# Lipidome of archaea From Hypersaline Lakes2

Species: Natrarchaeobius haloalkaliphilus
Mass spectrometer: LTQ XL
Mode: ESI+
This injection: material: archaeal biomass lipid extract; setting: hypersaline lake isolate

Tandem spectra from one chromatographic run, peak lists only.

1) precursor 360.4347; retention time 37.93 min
344.2448 (11), 343.2403 (100), 309.4877 (51), 133.2880 (78)

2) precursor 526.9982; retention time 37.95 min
415.0229 (100), 406.4120 (64), 385.7372 (12), 363.7104 (16), 357.3089 (14), 341.7941 (20), 319.9339 (15), 313.2768 (13), 221.1965 (25), 133.1744 (14)

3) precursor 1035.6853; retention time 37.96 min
991.6426 (69), 947.6596 (59), 811.5577 (100), 485.4573 (51), 441.3732 (68), 397.3082 (53), 357.4248 (88), 353.1829 (66), 309.3245 (76), 265.2713 (61)

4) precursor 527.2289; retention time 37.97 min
518.1622 (26), 415.0551 (100), 406.9511 (27), 406.2743 (50), 384.2845 (16), 341.7438 (21), 319.9583 (16), 273.6988 (21), 251.7987 (22), 221.2433 (23)

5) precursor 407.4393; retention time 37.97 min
362.4034 (4), 361.3981 (25), 360.4027 (100)

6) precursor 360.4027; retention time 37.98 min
344.3510 (100), 343.2180 (82), 195.0242 (23)

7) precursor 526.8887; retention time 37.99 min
483.1232 (13), 414.9683 (100), 406.9486 (24), 406.2276 (53), 363.8497 (18), 341.7704 (27), 273.7635 (14), 229.9073 (19), 221.0891 (15), 177.1549 (14)

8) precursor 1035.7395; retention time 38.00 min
991.5864 (41), 947.8454 (56), 811.5684 (64), 573.5394 (45), 485.3566 (39), 357.1327 (100), 353.3490 (52), 313.3281 (54), 309.1548 (52), 265.1531 (44)

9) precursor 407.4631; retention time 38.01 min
361.3919 (24), 360.3871 (100)

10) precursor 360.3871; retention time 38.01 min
343.1300 (100), 250.5813 (18)

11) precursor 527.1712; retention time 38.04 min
504.8720 (15), 414.9979 (100), 406.9723 (27), 406.2546 (54), 363.9144 (18), 341.7719 (17), 273.7190 (17), 221.2082 (20), 207.7962 (12), 177.0798 (11)

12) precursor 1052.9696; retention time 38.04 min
1036.7767 (55), 1035.8301 (100), 1035.2214 (15), 1015.8141 (5), 485.3993 (4), 357.3188 (6), 353.2827 (6), 313.2979 (6), 309.2776 (5), 265.1519 (4)

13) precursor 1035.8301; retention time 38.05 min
991.7784 (70), 947.7007 (72), 811.5769 (100), 661.5609 (54), 529.3060 (51), 485.4177 (69), 357.4302 (76), 353.2769 (69), 313.1826 (67), 309.3472 (58)

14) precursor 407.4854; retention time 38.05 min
361.4104 (24), 360.4247 (100)

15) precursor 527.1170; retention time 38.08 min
504.8506 (12), 414.9626 (100), 385.7091 (11), 357.3488 (10), 341.9165 (27), 273.8259 (13), 265.3322 (14), 251.7781 (19), 221.2527 (23), 133.0468 (14)

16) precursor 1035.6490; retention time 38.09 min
1015.7114 (66), 991.6009 (74), 947.5623 (77), 811.6754 (76), 485.3462 (86), 441.3046 (78), 397.3030 (68), 353.2644 (96), 313.3716 (100), 309.3846 (87)

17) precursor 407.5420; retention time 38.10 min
361.3532 (25), 360.3654 (100)

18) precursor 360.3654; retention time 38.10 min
344.0622 (47), 334.1343 (100), 312.9892 (27)

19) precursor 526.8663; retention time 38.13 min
504.8933 (18), 414.9956 (100), 406.4908 (77), 363.7404 (15), 357.2851 (14), 341.9365 (34), 251.8210 (18), 229.8036 (26), 221.2562 (24), 177.1795 (15)

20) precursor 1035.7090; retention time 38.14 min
1015.6668 (51), 991.6223 (51), 811.6133 (60), 573.5352 (42), 397.3586 (57), 357.3799 (100), 353.3309 (48), 313.2946 (58), 309.2952 (44), 265.2519 (43)

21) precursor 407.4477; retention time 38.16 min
362.3581 (3), 361.3929 (23), 360.3693 (100)

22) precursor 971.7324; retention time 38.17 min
954.7231 (13), 953.7492 (100), 940.7903 (6), 939.7175 (46), 803.8176 (3), 249.1592 (16), 230.9830 (2)

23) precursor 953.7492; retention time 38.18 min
723.6248 (8), 673.2778 (9), 655.6121 (26), 603.5523 (11), 599.5310 (39), 585.5078 (47), 529.2504 (35), 357.3926 (5), 249.1694 (100), 230.9898 (13)

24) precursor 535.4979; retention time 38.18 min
527.6486 (57), 526.9384 (100), 526.1176 (15), 524.8835 (3), 518.3604 (3), 517.2081 (4), 415.0922 (14), 385.9939 (3), 363.9626 (3), 341.8942 (3)

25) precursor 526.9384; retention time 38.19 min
504.8578 (20), 482.8578 (17), 414.8366 (100), 406.4411 (93), 357.2684 (17), 341.9387 (40), 313.2592 (16), 251.8289 (23), 221.2703 (42), 177.1014 (23)

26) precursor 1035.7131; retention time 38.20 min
1015.6067 (80), 947.8974 (52), 811.5176 (60), 661.4639 (58), 441.3922 (64), 397.2202 (53), 357.3697 (100), 353.2321 (63), 313.3891 (80), 309.3282 (63)

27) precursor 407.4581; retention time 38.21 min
362.3913 (3), 361.4262 (22), 360.4279 (100)

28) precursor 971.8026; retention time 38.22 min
954.6883 (21), 953.6924 (100), 940.6879 (9), 939.7039 (45), 803.6785 (4), 249.0533 (16), 231.1270 (3)

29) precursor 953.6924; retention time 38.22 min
673.5150 (12), 655.5399 (29), 603.3587 (19), 599.4893 (49), 586.5203 (11), 585.4546 (52), 529.3954 (48), 337.3559 (22), 249.0501 (100), 231.0365 (25)

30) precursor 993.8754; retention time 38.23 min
976.9073 (35), 975.8951 (57), 962.8718 (46), 961.8726 (100), 881.8439 (37), 826.8492 (50), 825.7654 (79), 746.8928 (27), 745.8340 (62), 271.0797 (81)
